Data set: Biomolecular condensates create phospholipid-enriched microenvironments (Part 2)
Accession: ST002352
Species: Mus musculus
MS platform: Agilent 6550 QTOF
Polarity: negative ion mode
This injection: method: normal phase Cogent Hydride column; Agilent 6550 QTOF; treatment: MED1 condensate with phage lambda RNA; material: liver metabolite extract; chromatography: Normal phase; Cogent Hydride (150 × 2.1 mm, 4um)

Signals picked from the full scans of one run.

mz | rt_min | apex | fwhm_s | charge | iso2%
213.186 | 2.64 | 1.8e4 | 6 | - | -
213.010 | 2.64 | 1.8e4 | 8 | - | -
241.574 | 2.64 | 1.7e4 | 8 | - | -
272.995 | 2.66 | 4.2e4 | 12 | - | -
219.488 | 2.66 | 3.5e4 | 21 | - | -
235.923 | 2.66 | 3.0e4 | 42 | - | -
503.268 | 2.66 | 2.8e4 | 30 | - | -
157.123 | 2.66 | 2.3e4 | 15 | - | -
269.249 | 2.66 | 1.9e4 | 8 | - | -
241.218 | 2.66 | 1.8e4 | 4 | - | -
185.155 | 2.66 | 1.8e4 | 6 | - | -
202.104 | 2.66 | 1.8e4 | 6 | - | -
290.017 | 2.66 | 1.7e4 | 9 | - | -
174.955 | 2.67 | 3.9e4 | 16 | - | -
463.188 | 2.67 | 3.3e4 | 20 | - | -
331.027 | 2.67 | 2.6e4 | 16 | - | -
88.004 | 2.67 | 2.6e4 | 45 | - | -
171.139 | 2.67 | 2.4e4 | 39 | - | -
215.068 | 2.67 | 2.1e4 | 22 | - | -
332.676 | 2.67 | 2.1e4 | 6 | - | -
199.171 | 2.67 | 1.8e4 | 7 | - | -
210.975 | 2.69 | 4.3e4 | 9 | - | -
173.959 | 2.69 | 3.8e4 | 21 | - | -
158.106 | 2.69 | 3.8e4 | 21 | - | -
151.061 | 2.69 | 3.5e4 | 11 | - | -
334.062 | 2.69 | 2.3e4 | 58 | - | -
60.017 | 2.69 | 1.7e4 | 8 | - | -
459.000 | 2.69 | 1.5e4 | 22 | - | -
127.016 | 2.71 | 2.3e4 | 9 | - | -
146.989 | 2.71 | 1.6e4 | 22 | - | -
165.040 | 2.76 | 2.7e4 | 20 | - | -
132.924 | 2.77 | 4.0e4 | 125 | - | -
234.994 | 2.77 | 3.0e4 | 33 | - | -
238.019 | 2.77 | 2.4e4 | 12 | - | -
481.131 | 2.77 | 2.4e4 | 20 | - | -
470.026 | 2.79 | 1.9e4 | 14 | - | -
113.025 | 2.79 | 1.9e4 | 13 | - | -
176.999 | 2.81 | 2.9e4 | 97 | - | -
437.015 | 2.81 | 2.1e4 | 17 | - | -
188.000 | 2.81 | 1.6e4 | 16 | - | -
339.009 | 2.81 | 1.6e4 | 8 | - | -
367.050 | 2.81 | 1.5e4 | 9 | - | -
189.058 | 2.82 | 3.9e4 | 18 | - | -
331.036 | 2.82 | 1.7e4 | 6 | - | -
71.014 | 2.84 | 2.6e4 | 19 | - | -
126.905 | 2.84 | 1.6e4 | 21 | - | -
358.038 | 2.85 | 1.8e4 | 10 | - | -
423.008 | 2.87 | 1.6e4 | 19 | - | -
403.000 | 2.87 | 1.4e4 | 12 | - | -
475.101 | 2.87 | 1.3e4 | 5 | - | -
127.002 | 2.89 | 2.0e4 | 38 | - | -
645.086 | 2.89 | 1.5e4 | 11 | - | -
385.003 | 2.90 | 1.8e4 | 31 | - | -
320.993 | 2.90 | 1.7e4 | 17 | - | -
356.991 | 2.92 | 1.8e4 | 11 | - | -
278.004 | 2.96 | 1.7e4 | 9 | - | -
491.003 | 2.96 | 1.5e4 | 12 | - | -
357.097 | 2.97 | 2.1e4 | 9 | - | -
243.063 | 2.97 | 1.8e4 | 11 | - | -
212.980 | 2.97 | 1.6e4 | 21 | - | -
449.011 | 2.97 | 1.4e4 | 10 | - | -
44.997 | 2.99 | 1.9e4 | 14 | - | -
387.024 | 3.00 | 2.2e4 | 11 | - | -
290.019 | 3.00 | 2.0e4 | 11 | - | -
202.999 | 3.00 | 1.6e4 | 13 | - | -
186.046 | 3.02 | 2.5e4 | 13 | - | -
238.985 | 3.02 | 2.0e4 | 28 | - | -
185.011 | 3.04 | 3.1e4 | 41 | - | -
115.944 | 3.04 | 2.0e4 | 11 | - | -
269.985 | 3.05 | 2.4e4 | 9 | - | -
255.000 | 3.05 | 1.8e4 | 17 | - | -
287.993 | 3.07 | 2.7e4 | 20 | - | -
262.993 | 3.07 | 2.3e4 | 36 | - | -
473.028 | 3.09 | 3.4e4 | 42 | - | -
119.035 | 3.09 | 1.7e4 | 7 | - | -
192.051 | 3.10 | 2.2e4 | 10 | - | -
503.091 | 3.10 | 1.8e4 | 7 | - | -
334.060 | 3.12 | 2.4e4 | 4 | - | -
196.905 | 3.15 | 2.2e4 | 19 | - | -
260.023 | 3.15 | 2.1e4 | 12 | - | -
468.994 | 3.17 | 2.4e4 | 29 | - | -
331.020 | 3.17 | 1.8e4 | 13 | - | -
149.046 | 3.19 | 3.3e4 | 14 | - | -
334.054 | 3.19 | 2.3e4 | 8 | - | -
369.007 | 3.22 | 2.6e4 | 110 | - | -
223.024 | 3.29 | 2.3e4 | 9 | - | -
301.006 | 3.30 | 3.4e4 | 15 | - | -
289.274 | 3.37 | 3.3e4 | 19 | - | -
463.187 | 3.38 | 2.6e4 | 35 | - | -
219.489 | 3.38 | 2.1e4 | 23 | - | -
312.901 | 3.40 | 2.1e4 | 15 | - | -
311.902 | 3.42 | 2.7e4 | 22 | - | -
293.892 | 3.43 | 4.3e4 | 36 | - | -
290.014 | 3.45 | 2.2e4 | 13 | - | -
123.545 | 3.45 | 2.1e4 | 7 | - | -
333.037 | 3.47 | 4.3e4 | 55 | - | -
193.036 | 3.48 | 2.2e4 | 6 | - | -
294.890 | 3.52 | 3.4e4 | 36 | - | -
337.078 | 3.53 | 3.2e4 | 10 | - | -
158.106 | 3.58 | 3.2e4 | 39 | - | -
143.082 | 3.58 | 2.3e4 | 22 | - | -
460.114 | 3.58 | 2.2e4 | 10 | - | -
255.233 | 3.62 | 3.4e4 | 32 | - | -
343.082 | 3.62 | 3.1e4 | 10 | - | -
146.042 | 3.62 | 2.5e4 | 35 | - | -
190.036 | 3.63 | 3.7e4 | 208 | - | -
283.264 | 3.63 | 2.6e4 | 30 | - | -
151.013 | 3.67 | 3.7e4 | 8 | - | -
533.102 | 3.80 | 3.6e4 | 12 | - | -
105.019 | 3.81 | 2.4e4 | 5 | - | -
447.137 | 3.88 | 4.1e4 | 15 | - | -
239.078 | 4.01 | 3.9e4 | 36 | - | -
103.004 | 4.01 | 2.8e4 | 17 | - | -
330.041 | 4.03 | 3.7e4 | 51 | - | -
118.982 | 4.05 | 4.3e4 | 14 | - | -
87.009 | 4.05 | 3.9e4 | 35 | - | -
289.542 | 4.05 | 2.8e4 | 6 | - | -
193.036 | 4.05 | 2.5e4 | 8 | - | -
463.187 | 4.10 | 3.9e4 | 66 | - | -
401.076 | 4.10 | 3.7e4 | 14 | - | -
262.972 | 4.10 | 2.9e4 | 35 | - | -
85.029 | 4.10 | 2.9e4 | 12 | - | -
131.035 | 4.10 | 2.7e4 | 16 | - | -
165.040 | 4.10 | 2.4e4 | 5 | - | -
239.023 | 4.15 | 3.4e4 | 62 | - | -
331.034 | 4.15 | 3.0e4 | 34 | - | -
226.996 | 4.41 | 2.6e4 | 34 | - | -
118.989 | 4.46 | 4.1e4 | 40 | - | -
383.101 | 4.46 | 3.8e4 | 21 | - | -
192.991 | 4.46 | 2.7e4 | 51 | - | -
197.056 | 4.49 | 2.5e4 | 9 | - | -
282.085 | 4.54 | 3.7e4 | 19 | - | -
244.988 | 4.58 | 2.6e4 | 46 | - | -
241.011 | 4.59 | 2.4e4 | 14 | - | -
503.112 | 4.61 | 2.8e4 | 8 | - | -
294.983 | 4.64 | 2.7e4 | 23 | - | -
134.895 | 4.71 | 2.5e4 | 27 | - | -
180.990 | 4.72 | 2.2e4 | 13 | - | -
255.233 | 4.79 | 4.1e4 | 68 | - | -
220.989 | 4.82 | 3.3e4 | 102 | - | -
114.934 | 4.82 | 3.0e4 | 46 | - | -
154.949 | 4.86 | 3.3e4 | 99 | - | -
283.264 | 4.87 | 3.1e4 | 40 | - | -
605.156 | 4.89 | 4.2e4 | 55 | - | -
622.133 | 4.91 | 2.6e4 | 31 | - | -
293.892 | 4.92 | 3.1e4 | 26 | - | -
347.004 | 4.94 | 2.4e4 | 46 | - | -
195.906 | 4.96 | 3.1e4 | 38 | - | -
143.082 | 4.99 | 3.3e4 | 62 | - | -
123.545 | 5.01 | 3.5e4 | 50 | - | -
88.004 | 5.05 | 2.6e4 | 23 | - | -
241.011 | 5.12 | 2.6e4 | 14 | - | -
611.080 | 5.20 | 2.7e4 | 8 | - | -
616.105 | 5.22 | 3.9e4 | 22 | - | -
168.015 | 5.22 | 3.5e4 | 13 | - | -
860.195 | 5.22 | 3.5e4 | 8 | - | -
333.038 | 5.58 | 3.8e4 | 120 | - | -
138.986 | 5.60 | 3.3e4 | 49 | - | -
194.994 | 5.62 | 3.0e4 | 29 | - | -
580.152 | 5.63 | 3.0e4 | 14 | - | -
622.133 | 5.73 | 3.0e4 | 68 | - | -
168.988 | 6.13 | 3.0e4 | 14 | - | -
458.120 | 6.43 | 3.9e4 | 6 | - | -
445.077 | 6.53 | 3.6e4 | 5 | - | -
289.508 | 6.56 | 3.5e4 | 7 | - | -
499.050 | 6.64 | 4.1e4 | 6 | - | -
874.094 | 6.66 | 4.0e4 | 6 | - | -
749.079 | 6.66 | 3.3e4 | 4 | - | -
289.461 | 6.76 | 4.0e4 | 7 | - | -
333.039 | 6.89 | 2.7e4 | 18 | - | -
195.051 | 7.06 | 3.3e4 | 8 | - | -
138.972 | 7.27 | 3.1e4 | 8 | - | -
224.024 | 7.30 | 3.4e4 | 6 | - | -
73.041 | 7.37 | 2.8e4 | 5 | - | -
144.994 | 7.42 | 2.8e4 | 23 | - | -
622.132 | 7.47 | 3.5e4 | 109 | - | -
172.958 | 7.59 | 2.6e4 | 8 | - | -
389.050 | 7.70 | 2.6e4 | 9 | - | -
324.094 | 7.75 | 3.4e4 | 6 | - | -
389.014 | 8.27 | 3.0e4 | 49 | - | -
282.021 | 8.31 | 2.5e4 | 7 | - | -
393.012 | 8.38 | 3.4e4 | 62 | - | -
145.540 | 8.41 | 3.2e4 | 36 | - | -
168.991 | 8.41 | 2.5e4 | 83 | - | -
370.062 | 8.46 | 2.8e4 | 21 | - | -
130.052 | 8.48 | 2.4e4 | 4 | - | -
352.052 | 8.50 | 3.9e4 | 59 | - | -
331.556 | 8.55 | 3.7e4 | 16 | - | -
127.077 | 8.55 | 2.6e4 | 5 | - | -
162.983 | 8.56 | 3.5e4 | 127 | - | -
148.044 | 8.58 | 3.3e4 | 5 | - | -
194.990 | 8.58 | 2.3e4 | 17 | - | -
268.050 | 8.60 | 3.4e4 | 5 | - | -
235.993 | 8.60 | 3.2e4 | 6 | - | -
89.024 | 8.61 | 3.1e4 | 5 | - | -
187.098 | 8.61 | 2.3e4 | 4 | - | -
560.079 | 8.64 | 2.5e4 | 7 | - | -
130.993 | 8.64 | 2.1e4 | 12 | - | -
188.982 | 8.66 | 3.7e4 | 134 | - | -
170.992 | 8.66 | 2.2e4 | 69 | - | -
325.034 | 8.68 | 4.2e4 | 6 | - | -
251.004 | 8.70 | 3.3e4 | 5 | - | -
118.994 | 8.70 | 2.3e4 | 31 | - | -
607.132 | 8.71 | 2.4e4 | 14 | - | -
289.276 | 8.73 | 3.6e4 | 8 | - | -
244.987 | 8.73 | 2.2e4 | 18 | - | -
220.989 | 8.73 | 2.0e4 | 18 | - | -
640.139 | 8.74 | 3.8e4 | 6 | - | -
138.985 | 8.76 | 3.0e4 | 106 | - | -
161.045 | 8.78 | 2.3e4 | 4 | - | -
99.009 | 8.79 | 3.5e4 | 9 | - | -
447.036 | 8.79 | 2.0e4 | 9 | - | -
289.961 | 8.81 | 2.5e4 | 6 | - | -
250.002 | 8.83 | 2.4e4 | 5 | - | -
146.046 | 8.84 | 4.0e4 | 16 | - | -
370.062 | 8.89 | 2.8e4 | 24 | - | -
864.575 | 8.89 | 2.5e4 | 4 | - | -
547.819 | 8.91 | 4.2e4 | 6 | 2 | -
130.993 | 8.91 | 2.1e4 | 52 | - | -
289.280 | 8.93 | 3.4e4 | 16 | - | -
276.047 | 8.94 | 3.5e4 | 13 | - | -
840.575 | 8.94 | 2.5e4 | 7 | - | -
145.540 | 8.94 | 2.2e4 | 19 | - | -
535.819 | 8.96 | 4.0e4 | 8 | - | -
336.899 | 8.96 | 2.2e4 | 9 | - | -
129.019 | 8.99 | 2.8e4 | 5 | - | -
173.004 | 8.99 | 2.7e4 | 7 | - | -
276.995 | 9.07 | 1.7e4 | 40 | - | -
401.999 | 9.07 | 1.5e4 | 17 | - | -
639.090 | 9.07 | 1.4e4 | 12 | - | -
324.031 | 9.07 | 1.2e4 | 14 | - | -
378.098 | 9.09 | 2.7e4 | 8 | - | -
323.033 | 9.09 | 2.4e4 | 11 | - | -
244.058 | 9.09 | 2.1e4 | 12 | - | -
260.454 | 9.09 | 1.7e4 | 4 | - | -
174.089 | 9.11 | 4.1e4 | 17 | - | -
244.988 | 9.11 | 2.0e4 | 46 | - | -
816.575 | 9.12 | 4.0e4 | 9 | 1 | -
287.984 | 9.12 | 3.2e4 | 7 | - | -
523.820 | 9.12 | 2.8e4 | 11 | 2 | -
300.023 | 9.12 | 2.2e4 | 13 | - | -
128.035 | 9.14 | 4.0e4 | 7 | - | -
170.046 | 9.14 | 2.6e4 | 7 | - | -
144.067 | 9.14 | 2.5e4 | 7 | - | -
159.067 | 9.14 | 1.6e4 | 7 | - | -
596.021 | 9.14 | 1.5e4 | 19 | - | -
220.989 | 9.16 | 2.1e4 | 43 | - | -
202.998 | 9.16 | 1.1e4 | 32 | - | -
294.984 | 9.17 | 1.3e4 | 9 | - | -
440.013 | 9.17 | 1.1e4 | 6 | - | -
605.146 | 9.19 | 2.7e4 | 10 | - | -
613.140 | 9.19 | 2.3e4 | 10 | - | -
404.044 | 9.19 | 1.2e4 | 7 | - | -
144.994 | 9.21 | 4.3e4 | 128 | - | -
427.004 | 9.21 | 1.2e4 | 9 | - | -
249.978 | 9.22 | 1.8e4 | 41 | - | -
161.045 | 9.22 | 1.6e4 | 6 | - | -
323.026 | 9.22 | 1.4e4 | 4 | - | -
331.025 | 9.22 | 1.1e4 | 7 | - | -
435.002 | 9.22 | 8.1e3 | 5 | - | -
88.040 | 9.24 | 3.3e4 | 12 | - | -
270.066 | 9.24 | 2.4e4 | 6 | - | -
305.999 | 9.24 | 1.1e4 | 8 | - | -
503.007 | 9.24 | 9.6e3 | 12 | - | -
468.028 | 9.24 | 9.1e3 | 4 | - | -
417.073 | 9.26 | 3.9e4 | 136 | - | -
117.928 | 9.26 | 1.8e4 | 41 | - | -
165.020 | 9.26 | 1.1e4 | 19 | - | -
158.939 | 9.26 | 1.1e4 | 22 | - | -
330.076 | 9.26 | 1.0e4 | 4 | - | -
99.009 | 9.26 | 9.9e3 | 20 | - | -
636.040 | 9.26 | 9.1e3 | 19 | - | -
280.993 | 9.26 | 8.4e3 | 13 | - | -
307.002 | 9.26 | 8.2e3 | 18 | - | -
319.008 | 9.27 | 4.3e4 | 10 | - | -
202.072 | 9.27 | 2.3e4 | 6 | - | -
131.945 | 9.27 | 1.3e4 | 31 | - | -
113.926 | 9.27 | 1.0e4 | 22 | - | -
290.035 | 9.29 | 3.3e4 | 9 | - | -
61.988 | 9.29 | 2.7e4 | 63 | - | -
194.990 | 9.29 | 2.1e4 | 44 | - | -
212.060 | 9.29 | 1.4e4 | 6 | - | -
185.057 | 9.29 | 1.2e4 | 11 | - | -
417.008 | 9.29 | 1.0e4 | 12 | - | -
157.123 | 9.29 | 1.0e4 | 12 | - | -
980.020 | 9.29 | 9.6e3 | 20 | - | -
241.005 | 9.29 | 7.9e3 | 14 | - | -
68.996 | 9.31 | 3.9e4 | 137 | - | -
229.046 | 9.31 | 3.2e4 | 8 | - | -
94.995 | 9.31 | 3.1e4 | 96 | - | -
118.993 | 9.31 | 2.1e4 | 56 | - | -
668.191 | 9.31 | 1.6e4 | 4 | - | -
326.993 | 9.31 | 1.5e4 | 39 | - | -
267.011 | 9.31 | 1.1e4 | 25 | - | -
430.835 | 9.31 | 1.1e4 | 9 | - | -
418.076 | 9.31 | 1.0e4 | 21 | - | -
403.005 | 9.31 | 9.3e3 | 13 | - | -
142.995 | 9.31 | 9.1e3 | 19 | - | -
385.000 | 9.31 | 9.1e3 | 8 | - | -
288.998 | 9.31 | 8.2e3 | 7 | - | -
255.233 | 9.32 | 2.9e4 | 77 | - | -
252.998 | 9.32 | 2.2e4 | 64 | - | -
97.960 | 9.32 | 2.1e4 | 34 | - | -
252.015 | 9.32 | 1.7e4 | 40 | - | -
348.905 | 9.32 | 1.4e4 | 9 | - | -
371.869 | 9.32 | 1.0e4 | 12 | - | -
330.029 | 9.32 | 8.9e3 | 6 | - | -
195.050 | 9.32 | 8.8e3 | 14 | - | -
175.995 | 9.34 | 2.1e4 | 12 | - | -
176.998 | 9.34 | 1.7e4 | 29 | - | -
564.919 | 9.34 | 1.5e4 | 7 | - | -
230.991 | 9.34 | 1.2e4 | 30 | - | -
392.951 | 9.34 | 1.2e4 | 4 | - | -
392.051 | 9.34 | 1.1e4 | 22 | - | -
566.916 | 9.34 | 1.1e4 | 4 | - | -
354.059 | 9.34 | 9.3e3 | 9 | - | -
374.899 | 9.34 | 9.1e3 | 15 | - | -
182.990 | 9.34 | 8.6e3 | 11 | - | -
143.108 | 9.34 | 8.4e3 | 18 | - | -
351.105 | 9.36 | 2.3e4 | 10 | - | -
645.084 | 9.36 | 1.9e4 | 12 | - | -
308.999 | 9.36 | 1.4e4 | 37 | - | -
431.009 | 9.36 | 1.2e4 | 25 | - | -
210.006 | 9.36 | 9.9e3 | 7 | - | -
372.867 | 9.36 | 8.9e3 | 9 | - | -
450.020 | 9.36 | 8.6e3 | 18 | - | -
707.011 | 9.36 | 8.2e3 | 4 | - | -
270.987 | 9.37 | 1.4e4 | 39 | - | -
192.991 | 9.37 | 1.4e4 | 38 | - | -
647.079 | 9.37 | 1.3e4 | 7 | - | -
649.072 | 9.37 | 1.1e4 | 6 | - | -
822.131 | 9.37 | 1.1e4 | 5 | - | -
44.997 | 9.37 | 9.4e3 | 22 | - | -
227.202 | 9.37 | 8.1e3 | 14 | - | -
196.904 | 9.39 | 1.3e4 | 28 | - | -
190.998 | 9.39 | 9.4e3 | 19 | - | -
467.027 | 9.41 | 4.0e4 | 36 | - | -
449.018 | 9.41 | 3.4e4 | 37 | - | -
566.093 | 9.41 | 2.3e4 | 12 | - | -
156.928 | 9.41 | 2.2e4 | 34 | - | -
226.997 | 9.41 | 1.5e4 | 40 | - | -
703.009 | 9.41 | 1.5e4 | 9 | - | -
705.009 | 9.41 | 1.1e4 | 7 | - | -
820.131 | 9.41 | 1.0e4 | 4 | - | -
308.099 | 9.42 | 3.8e4 | 16 | - | -
253.915 | 9.42 | 2.8e4 | 30 | - | -
469.011 | 9.42 | 1.2e4 | 20 | - | -
254.913 | 9.44 | 3.3e4 | 31 | - | -
330.895 | 9.44 | 1.8e4 | 29 | - | -
302.008 | 9.44 | 1.0e4 | 21 | - | -
1047.020 | 9.44 | 8.6e3 | 4 | - | -
699.009 | 9.46 | 2.9e4 | 11 | 1 | 64
610.074 | 9.46 | 1.9e4 | 13 | - | -
272.054 | 9.46 | 1.5e4 | 6 | - | -
302.997 | 9.46 | 1.4e4 | 35 | - | -
393.013 | 9.46 | 1.4e4 | 30 | - | -
1045.020 | 9.46 | 1.3e4 | 6 | - | -
1043.026 | 9.46 | 1.0e4 | 5 | - | -
447.025 | 9.46 | 9.8e3 | 8 | - | -
368.992 | 9.47 | 3.5e4 | 17 | - | -
39.004 | 9.47 | 1.8e4 | 39 | - | -
266.931 | 9.47 | 1.5e4 | 29 | - | -
191.020 | 9.47 | 1.5e4 | 22 | - | -
732.974 | 9.47 | 1.5e4 | 11 | - | -
238.983 | 9.47 | 1.3e4 | 31 | - | -
259.130 | 9.47 | 1.3e4 | 5 | - | -
248.083 | 9.47 | 1.0e4 | 16 | - | -
607.133 | 9.49 | 1.8e4 | 29 | - | -
734.972 | 9.49 | 1.3e4 | 11 | - | -
717.000 | 9.49 | 1.2e4 | 9 | - | -
227.041 | 9.49 | 1.1e4 | 30 | - | -
304.065 | 9.51 | 2.2e4 | 8 | - | -
604.065 | 9.51 | 1.4e4 | 27 | - | -
424.990 | 9.51 | 1.1e4 | 11 | - | -
290.003 | 9.51 | 1.0e4 | 13 | - | -
296.922 | 9.51 | 9.5e3 | 13 | - | -
528.957 | 9.51 | 8.9e3 | 4 | - | -
169.018 | 9.52 | 3.8e4 | 116 | - | -
195.906 | 9.52 | 2.8e4 | 64 | - | -
337.043 | 9.52 | 1.5e4 | 11 | - | -
294.986 | 9.52 | 1.4e4 | 37 | - | -
259.003 | 9.52 | 1.1e4 | 30 | - | -
426.989 | 9.52 | 1.1e4 | 9 | - | -
186.975 | 9.54 | 4.2e4 | 74 | - | -
370.987 | 9.54 | 1.7e4 | 19 | - | -
275.052 | 9.54 | 1.3e4 | 15 | - | -
272.884 | 9.54 | 1.1e4 | 27 | - | -
661.065 | 9.54 | 1.1e4 | 7 | - | -
173.958 | 9.55 | 3.0e4 | 34 | - | -
283.264 | 9.55 | 2.9e4 | 75 | - | -
306.962 | 9.55 | 2.3e4 | 40 | - | -
632.087 | 9.55 | 2.0e4 | 19 | - | -
544.949 | 9.55 | 1.7e4 | 13 | - | -
542.951 | 9.57 | 3.5e4 | 12 | - | -
94.981 | 9.57 | 3.0e4 | 93 | - | -
235.046 | 9.57 | 2.6e4 | 9 | - | -
331.072 | 9.57 | 2.0e4 | 5 | - | -
258.922 | 9.57 | 2.0e4 | 12 | - | -
330.094 | 9.57 | 1.9e4 | 7 | - | -
260.956 | 9.57 | 1.7e4 | 39 | - | -
